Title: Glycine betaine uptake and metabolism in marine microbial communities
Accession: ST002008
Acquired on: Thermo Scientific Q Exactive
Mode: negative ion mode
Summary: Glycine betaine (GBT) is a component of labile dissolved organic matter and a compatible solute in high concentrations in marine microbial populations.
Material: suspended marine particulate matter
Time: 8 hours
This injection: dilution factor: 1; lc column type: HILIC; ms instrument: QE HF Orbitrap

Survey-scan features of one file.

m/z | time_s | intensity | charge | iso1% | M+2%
122.035 | 814 | 5.4e5 | - | - | -
159.067 | 814 | 5.3e5 | - | - | -
107.024 | 814 | 5.0e5 | - | - | -
123.055 | 814 | 4.7e5 | - | - | -
95.024 | 814 | 4.7e5 | - | - | -
157.051 | 814 | 4.4e5 | - | - | -
111.055 | 814 | 4.1e5 | - | - | -
132.983 | 814 | 4.1e5 | - | - | -
133.051 | 814 | 4.0e5 | - | - | -
162.066 | 814 | 3.8e5 | - | - | -
108.019 | 814 | 3.7e5 | - | - | -
110.035 | 814 | 3.6e5 | - | - | -
90.009 | 814 | 3.5e5 | - | - | -
99.019 | 814 | 3.5e5 | - | - | -
189.078 | 814 | 2.9e5 | - | - | -
125.035 | 814 | 2.6e5 | - | - | -
161.046 | 814 | 2.6e5 | - | - | -
121.040 | 814 | 2.6e5 | - | - | -
93.008 | 814 | 2.4e5 | - | - | -
187.062 | 814 | 2.4e5 | - | - | -
97.040 | 814 | 2.4e5 | - | - | -
134.071 | 814 | 2.2e5 | - | - | -
146.035 | 814 | 2.0e5 | - | - | -
111.019 | 814 | 1.9e5 | - | - | -
165.077 | 814 | 1.9e5 | - | - | -
190.073 | 814 | 1.9e5 | - | - | -
117.018 | 814 | 1.9e5 | - | - | -
202.073 | 814 | 1.9e5 | - | - | -
133.040 | 814 | 1.5e5 | - | - | -
203.929 | 814 | 8.8e4 | - | - | -
63.999 | 815 | 1.7e5 | - | - | -
210.078 | 815 | 1.3e5 | - | - | -
117.928 | 815 | 1.4e5 | - | - | -
149.008 | 815 | 9.3e4 | - | - | -
256.911 | 817 | 1.6e5 | - | - | -
92.049 | 818 | 1.9e5 | - | - | -
198.955 | 818 | 1.3e5 | - | - | -
125.035 | 819 | 1.4e5 | - | - | -
122.966 | 820 | 1.3e5 | - | - | -
133.013 | 821 | 1.6e5 | - | - | -
135.944 | 822 | 9.6e4 | - | - | -
61.005 | 823 | 2.5e5 | - | - | -
112.998 | 823 | 1.2e5 | - | - | -
256.236 | 823 | 1.2e5 | - | - | -
114.935 | 824 | 1.8e5 | - | - | -
242.904 | 826 | 2.2e5 | - | - | -
367.036 | 827 | 2.8e5 | - | - | -
176.932 | 827 | 2.8e5 | - | - | -
234.923 | 827 | 1.3e5 | - | - | -
171.138 | 828 | 1.5e5 | - | - | -
158.934 | 828 | 1.5e5 | - | - | -
138.019 | 828 | 1.5e5 | - | - | -
238.879 | 830 | 2.3e5 | - | - | -
124.051 | 831 | 3.9e5 | - | - | -
142.972 | 831 | 3.1e5 | - | - | -
114.935 | 831 | 2.0e5 | - | - | -
93.008 | 831 | 1.8e5 | - | - | -
227.934 | 832 | 2.2e5 | - | - | -
336.859 | 832 | 1.9e5 | - | - | -
101.023 | 832 | 1.2e5 | - | - | -
196.885 | 833 | 3.3e5 | - | - | -
198.078 | 833 | 2.8e5 | - | - | -
152.917 | 835 | 5.7e5 | - | - | -
175.062 | 835 | 3.3e5 | - | - | -
138.937 | 835 | 1.8e5 | - | - | -
82.029 | 836 | 6.7e5 | - | - | -
198.927 | 836 | 2.4e5 | - | - | -
315.865 | 837 | 5.9e5 | - | - | -
227.931 | 837 | 4.9e5 | - | - | -
61.027 | 837 | 3.7e5 | - | - | -
97.029 | 837 | 3.1e5 | - | - | -
213.073 | 837 | 2.6e5 | - | - | -
174.937 | 837 | 2.4e5 | - | - | -
412.831 | 838 | 3.7e5 | - | - | -
95.951 | 838 | 3.2e5 | - | - | -
390.863 | 838 | 2.9e5 | - | - | -
314.877 | 840 | 6.9e5 | - | - | -
100.959 | 840 | 4.0e5 | - | - | -
91.021 | 840 | 3.0e5 | - | - | -
190.073 | 840 | 2.4e5 | - | - | -
232.874 | 841 | 4.9e5 | - | - | -
96.870 | 841 | 4.3e5 | - | - | -
88.003 | 841 | 2.7e5 | - | - | -
105.045 | 842 | 6.9e5 | - | - | -
120.056 | 842 | 6.9e5 | - | - | -
157.051 | 842 | 6.5e5 | - | - | -
147.067 | 842 | 6.4e5 | - | - | -
130.040 | 842 | 6.3e5 | - | - | -
133.051 | 842 | 6.2e5 | - | - | -
171.067 | 842 | 6.1e5 | - | - | -
189.078 | 842 | 4.6e5 | - | - | -
186.078 | 842 | 4.4e5 | - | - | -
149.046 | 842 | 4.0e5 | - | - | -
191.013 | 842 | 3.5e5 | - | - | -
81.952 | 842 | 2.8e5 | - | - | -
144.056 | 842 | 2.4e5 | - | - | -
195.931 | 843 | 6.5e5 | - | - | -
60.957 | 844 | 4.2e5 | - | - | -
198.918 | 844 | 3.5e5 | - | - | -
96.984 | 845 | 3.0e5 | - | - | -
101.060 | 846 | 2.7e5 | - | - | -
84.008 | 846 | 2.5e5 | - | - | -
103.998 | 849 | 4.8e5 | - | - | -
96.714 | 849 | 2.9e5 | - | - | -
205.159 | 849 | 2.0e5 | - | - | -
138.019 | 849 | 1.3e5 | - | - | -
138.937 | 852 | 2.9e5 | - | - | -
123.901 | 852 | 2.1e5 | - | - | -
214.081 | 852 | 1.7e5 | - | - | -
174.937 | 853 | 2.8e5 | - | - | -
196.885 | 854 | 3.7e5 | - | - | -
61.999 | 855 | 2.6e5 | - | - | -
434.814 | 857 | 2.6e5 | - | - | -
92.049 | 857 | 1.6e5 | - | - | -
336.859 | 858 | 2.1e5 | - | - | -
61.004 | 858 | 3.1e5 | - | - | -
114.935 | 858 | 2.0e5 | - | - | -
149.008 | 859 | 1.6e5 | - | - | -
191.019 | 860 | 1.7e5 | - | - | -
87.019 | 860 | 1.6e5 | - | - | -
238.879 | 861 | 2.3e5 | - | - | -
89.023 | 861 | 1.3e5 | - | - | -
61.036 | 862 | 3.4e5 | - | - | -
129.055 | 862 | 8.8e4 | - | - | -
96.969 | 863 | 5.7e5 | - | - | -
101.023 | 863 | 1.8e5 | - | - | -
94.992 | 863 | 1.4e5 | - | - | -
190.073 | 864 | 2.1e5 | - | - | -
128.967 | 865 | 1.5e5 | - | - | -
80.010 | 865 | 1.3e5 | - | - | -
228.089 | 865 | 1.1e5 | - | - | -
112.998 | 866 | 1.5e5 | - | - | -
201.078 | 867 | 1.0e5 | - | - | -
100.039 | 868 | 1.9e5 | - | - | -
192.910 | 868 | 8.9e4 | - | - | -
107.037 | 869 | 1.2e5 | - | - | -
84.019 | 870 | 1.3e5 | - | - | -
242.904 | 870 | 1.3e5 | - | - | -
60.870 | 871 | 5.2e5 | - | - | -
176.932 | 871 | 2.1e5 | - | - | -
98.966 | 871 | 1.9e5 | - | - | -
96.008 | 871 | 1.5e5 | - | - | -
166.062 | 871 | 1.2e5 | - | - | -
119.024 | 872 | 1.2e5 | - | - | -
157.011 | 873 | 1.4e5 | - | - | -
210.059 | 874 | 1.9e5 | - | - | -
171.138 | 874 | 1.5e5 | - | - | -
133.059 | 876 | 2.0e5 | - | - | -
129.055 | 876 | 8.7e4 | - | - | -
123.055 | 877 | 5.0e5 | - | - | -
175.024 | 877 | 1.7e5 | - | - | -
186.078 | 878 | 6.4e5 | - | - | -
81.045 | 878 | 6.3e5 | - | - | -
82.040 | 878 | 6.3e5 | - | - | -
66.009 | 878 | 5.9e5 | - | - | -
107.043 | 878 | 5.7e5 | - | - | -
107.024 | 878 | 5.7e5 | - | - | -
110.035 | 878 | 5.0e5 | - | - | -
121.040 | 878 | 4.7e5 | - | - | -
138.066 | 878 | 4.6e5 | - | - | -
95.024 | 878 | 4.5e5 | - | - | -
108.019 | 878 | 4.3e5 | - | - | -
111.055 | 878 | 4.1e5 | - | - | -
99.019 | 878 | 4.0e5 | - | - | -
187.062 | 878 | 3.0e5 | - | - | -
173.083 | 878 | 3.0e5 | - | - | -
125.035 | 878 | 2.9e5 | - | - | -
111.019 | 878 | 2.7e5 | - | - | -
114.019 | 878 | 2.4e5 | - | - | -
161.083 | 878 | 2.3e5 | - | - | -
97.040 | 878 | 2.3e5 | - | - | -
94.029 | 878 | 2.0e5 | - | - | -
165.078 | 878 | 2.0e5 | - | - | -
213.089 | 878 | 2.0e5 | - | - | -
152.046 | 878 | 1.9e5 | - | - | -
140.046 | 878 | 1.8e5 | - | - | -
108.056 | 878 | 1.8e5 | - | - | -
162.959 | 878 | 1.2e5 | - | - | -
156.942 | 880 | 2.3e5 | - | - | -
61.008 | 880 | 1.5e5 | - | - | -
138.019 | 880 | 1.2e5 | - | - | -
60.967 | 881 | 6.6e5 | - | - | -
61.017 | 881 | 5.6e5 | - | - | -
242.905 | 881 | 1.5e5 | - | - | -
134.981 | 881 | 1.0e5 | - | - | -
140.965 | 883 | 3.6e5 | - | - | -
93.008 | 883 | 3.4e5 | - | - | -
61.027 | 883 | 3.1e5 | - | - | -
150.030 | 883 | 1.5e5 | - | - | -
72.008 | 883 | 1.4e5 | - | - | -
113.035 | 883 | 1.3e5 | - | - | -
100.003 | 884 | 1.2e5 | - | - | -
175.062 | 885 | 6.9e5 | - | - | -
90.009 | 885 | 5.1e5 | - | - | -
124.051 | 885 | 4.9e5 | - | - | -
119.024 | 885 | 3.4e5 | - | - | -
160.051 | 885 | 3.1e5 | - | - | -
190.073 | 885 | 3.1e5 | - | - | -
177.078 | 885 | 2.8e5 | - | - | -
116.024 | 885 | 2.7e5 | - | - | -
96.056 | 885 | 2.4e5 | - | - | -
161.046 | 885 | 2.4e5 | - | - | -
164.046 | 885 | 1.9e5 | - | - | -
191.057 | 885 | 1.9e5 | - | - | -
135.055 | 885 | 1.7e5 | - | - | -
166.061 | 885 | 1.6e5 | - | - | -
203.093 | 885 | 1.5e5 | - | - | -
123.019 | 885 | 1.5e5 | - | - | -
225.089 | 885 | 1.4e5 | - | - | -
138.030 | 885 | 1.3e5 | - | - | -
190.974 | 885 | 1.2e5 | - | - | -
159.067 | 886 | 6.5e5 | - | - | -
150.066 | 886 | 6.0e5 | - | - | -
186.078 | 886 | 5.0e5 | - | - | -
147.067 | 886 | 4.5e5 | - | - | -
162.066 | 886 | 4.4e5 | - | - | -
189.078 | 886 | 3.8e5 | - | - | -
198.078 | 886 | 3.8e5 | - | - | -
149.046 | 886 | 3.7e5 | - | - | -
144.056 | 886 | 3.6e5 | - | - | -
172.062 | 886 | 3.5e5 | - | - | -
146.071 | 886 | 3.3e5 | - | - | -
121.040 | 886 | 3.1e5 | - | - | -
173.046 | 886 | 2.6e5 | - | - | -
146.035 | 886 | 2.3e5 | - | - | -
184.062 | 886 | 2.2e5 | - | - | -
119.060 | 886 | 2.2e5 | - | - | -
129.091 | 886 | 1.5e5 | - | - | -
185.083 | 886 | 1.4e5 | - | - | -
141.000 | 886 | 7.6e4 | - | - | -
202.073 | 886 | 3.4e5 | - | - | -
216.089 | 886 | 3.2e5 | - | - | -
137.035 | 886 | 2.6e5 | - | - | -
133.040 | 886 | 2.6e5 | - | - | -
183.067 | 886 | 2.2e5 | - | - | -
63.999 | 886 | 1.5e5 | - | - | -
94.992 | 886 | 1.3e5 | - | - | -
92.049 | 887 | 1.5e5 | - | - | -
133.984 | 887 | 1.2e5 | - | - | -
198.956 | 887 | 1.1e5 | - | - | -
339.904 | 892 | 1.8e5 | - | - | -
240.871 | 894 | 1.5e5 | - | - | -
72.008 | 895 | 1.2e5 | - | - | -
134.981 | 896 | 1.0e5 | - | - | -
118.941 | 896 | 1.0e5 | - | - | -
129.055 | 896 | 9.3e4 | - | - | -
256.911 | 897 | 1.4e5 | - | - | -
94.992 | 897 | 1.4e5 | - | - | -
105.935 | 897 | 1.2e5 | - | - | -
203.928 | 897 | 9.8e4 | - | - | -
61.017 | 899 | 3.0e5 | - | - | -
173.046 | 900 | 1.2e5 | - | - | -
141.000 | 901 | 1.2e5 | - | - | -
222.915 | 901 | 1.1e5 | - | - | -
152.046 | 901 | 1.0e5 | - | - | -
171.067 | 902 | 4.5e5 | - | - | -
146.071 | 902 | 1.9e5 | - | - | -
210.078 | 902 | 1.4e5 | - | - | -
198.078 | 902 | 1.3e5 | - | - | -
213.088 | 902 | 1.1e5 | - | - | -
130.040 | 903 | 4.5e5 | - | - | -
133.059 | 903 | 1.1e5 | - | - | -
99.925 | 903 | 9.5e4 | - | - | -
171.138 | 904 | 1.2e5 | - | - | -
133.984 | 904 | 8.9e4 | - | - | -
198.956 | 904 | 8.6e4 | - | - | -
60.957 | 904 | 3.0e5 | - | - | -
80.011 | 904 | 1.6e5 | - | - | -
117.928 | 904 | 1.4e5 | - | - | -
114.935 | 905 | 1.5e5 | - | - | -
162.959 | 906 | 1.8e5 | - | - | -
61.004 | 908 | 2.8e5 | - | - | -
61.006 | 908 | 1.7e5 | - | - | -
256.947 | 908 | 1.4e5 | - | - | -
87.019 | 908 | 8.9e4 | - | - | -
94.992 | 909 | 1.8e5 | - | - | -
111.019 | 909 | 1.5e5 | - | - | -
61.002 | 910 | 4.4e5 | - | - | -
116.024 | 910 | 1.7e5 | - | - | -
198.078 | 912 | 2.0e5 | - | - | -
131.035 | 913 | 6.4e5 | - | - | -
227.931 | 913 | 2.0e5 | - | - | -
105.935 | 913 | 1.9e5 | - | - | -
96.008 | 913 | 1.3e5 | - | - | -
60.869 | 914 | 4.9e5 | - | - | -
61.010 | 915 | 2.0e5 | - | - | -
258.922 | 915 | 7.9e4 | - | - | -
265.910 | 916 | 1.7e5 | - | - | -
101.023 | 916 | 1.4e5 | - | - | -
108.019 | 917 | 4.1e5 | - | - | -
129.055 | 917 | 8.6e4 | - | - | -
114.935 | 918 | 1.5e5 | - | - | -
111.055 | 919 | 3.7e5 | - | - | -
61.036 | 919 | 2.5e5 | - | - | -
202.073 | 919 | 2.1e5 | - | - | -
92.049 | 920 | 1.4e5 | - | - | -
103.003 | 920 | 1.2e5 | - | - | -
280.906 | 921 | 1.9e5 | - | - | -
222.915 | 921 | 1.5e5 | - | - | -
188.954 | 921 | 1.3e5 | - | - | -
322.919 | 921 | 1.0e5 | - | - | -
60.967 | 922 | 6.6e5 | - | - | -
304.921 | 922 | 1.8e5 | - | - | -
248.922 | 922 | 1.8e5 | - | - | -
134.981 | 922 | 1.5e5 | - | - | -
96.056 | 922 | 1.3e5 | - | - | -
137.035 | 923 | 1.6e5 | - | - | -
228.932 | 923 | 1.0e5 | - | - | -
191.093 | 924 | 9.4e4 | - | - | -
171.067 | 925 | 4.5e5 | - | - | -
107.024 | 925 | 3.5e5 | - | - | -
177.077 | 925 | 2.4e5 | - | - | -
111.019 | 925 | 1.9e5 | - | - | -
98.966 | 925 | 1.7e5 | - | - | -
157.011 | 925 | 1.2e5 | - | - | -
133.059 | 925 | 1.2e5 | - | - | -
148.051 | 926 | 6.8e5 | - | - | -
66.009 | 926 | 6.6e5 | - | - | -
82.029 | 926 | 6.0e5 | - | - | -
82.040 | 926 | 5.9e5 | - | - | -
110.035 | 926 | 4.6e5 | - | - | -
123.055 | 926 | 4.4e5 | - | - | -
95.024 | 926 | 4.3e5 | - | - | -
159.067 | 926 | 4.1e5 | - | - | -
60.967 | 926 | 3.8e5 | - | - | -
97.040 | 926 | 3.7e5 | - | - | -
61.004 | 926 | 3.1e5 | - | - | -
172.062 | 926 | 2.4e5 | - | - | -
187.062 | 926 | 2.4e5 | - | - | -
166.061 | 926 | 1.5e5 | - | - | -
138.019 | 926 | 1.4e5 | - | - | -
161.083 | 926 | 1.3e5 | - | - | -
129.091 | 926 | 1.2e5 | - | - | -
61.017 | 928 | 6.6e5 | - | - | -
72.008 | 928 | 1.4e5 | - | - | -
90.009 | 929 | 2.8e5 | - | - | -
213.089 | 929 | 8.6e4 | - | - | -
60.978 | 931 | 2.3e5 | - | - | -
61.027 | 932 | 3.3e5 | - | - | -
158.993 | 933 | 1.7e5 | - | - | -
122.035 | 934 | 5.5e5 | - | - | -
202.073 | 934 | 2.5e5 | - | - | -
87.019 | 934 | 1.6e5 | - | - | -
227.925 | 934 | 1.5e5 | - | - | -
133.040 | 934 | 1.3e5 | - | - | -
339.905 | 935 | 1.5e5 | - | - | -
61.005 | 936 | 2.2e5 | - | - | -
222.915 | 936 | 1.5e5 | - | - | -
129.091 | 936 | 1.4e5 | - | - | -
256.947 | 937 | 1.0e5 | - | - | -
248.922 | 938 | 2.2e5 | - | - | -
117.928 | 938 | 1.9e5 | - | - | -
187.062 | 938 | 1.3e5 | - | - | -
99.925 | 940 | 1.2e5 | - | - | -
249.970 | 942 | 1.5e5 | - | - | -
257.921 | 943 | 1.5e5 | - | - | -
80.916 | 943 | 1.2e5 | - | - | -
111.019 | 943 | 1.2e5 | - | - | -
157.011 | 944 | 1.6e5 | - | - | -
114.935 | 945 | 1.7e5 | - | - | -
236.915 | 945 | 1.3e5 | - | - | -
268.919 | 948 | 1.1e5 | - | - | -
137.035 | 948 | 1.1e5 | - | - | -
120.056 | 949 | 6.6e5 | - | - | -
130.040 | 949 | 6.1e5 | - | - | -
163.062 | 949 | 6.0e5 | - | - | -
121.051 | 949 | 5.8e5 | - | - | -
118.040 | 949 | 5.3e5 | - | - | -
157.051 | 949 | 5.2e5 | - | - | -
105.045 | 949 | 5.1e5 | - | - | -
122.035 | 949 | 4.6e5 | - | - | -
88.003 | 949 | 1.5e5 | - | - | -
61.027 | 950 | 2.8e5 | - | - | -
72.008 | 950 | 1.6e5 | - | - | -
166.054 | 950 | 1.6e5 | - | - | -
60.870 | 951 | 6.5e5 | - | - | -
256.911 | 951 | 2.3e5 | - | - | -
61.017 | 952 | 5.2e5 | - | - | -
165.019 | 952 | 4.5e5 | - | - | -
277.918 | 952 | 1.4e5 | - | - | -
105.935 | 953 | 1.5e5 | - | - | -
153.513 | 953 | 7.9e4 | - | - | -
227.927 | 954 | 2.1e5 | - | - | -
103.998 | 954 | 1.1e5 | - | - | -
80.011 | 955 | 1.8e5 | - | - | -
213.073 | 955 | 1.7e5 | - | - | -
133.984 | 955 | 1.6e5 | - | - | -
205.159 | 956 | 1.5e5 | - | - | -
101.023 | 957 | 1.6e5 | - | - | -
206.952 | 957 | 1.3e5 | - | - | -
60.979 | 958 | 2.3e5 | - | - | -
61.037 | 958 | 2.0e5 | - | - | -
304.921 | 958 | 1.9e5 | - | - | -
222.915 | 958 | 1.6e5 | - | - | -
112.998 | 958 | 1.4e5 | - | - | -
100.039 | 958 | 1.2e5 | - | - | -
122.035 | 958 | 4.9e5 | - | - | -
159.067 | 958 | 4.2e5 | - | - | -
66.009 | 958 | 3.8e5 | - | - | -
125.035 | 958 | 2.2e5 | - | - | -
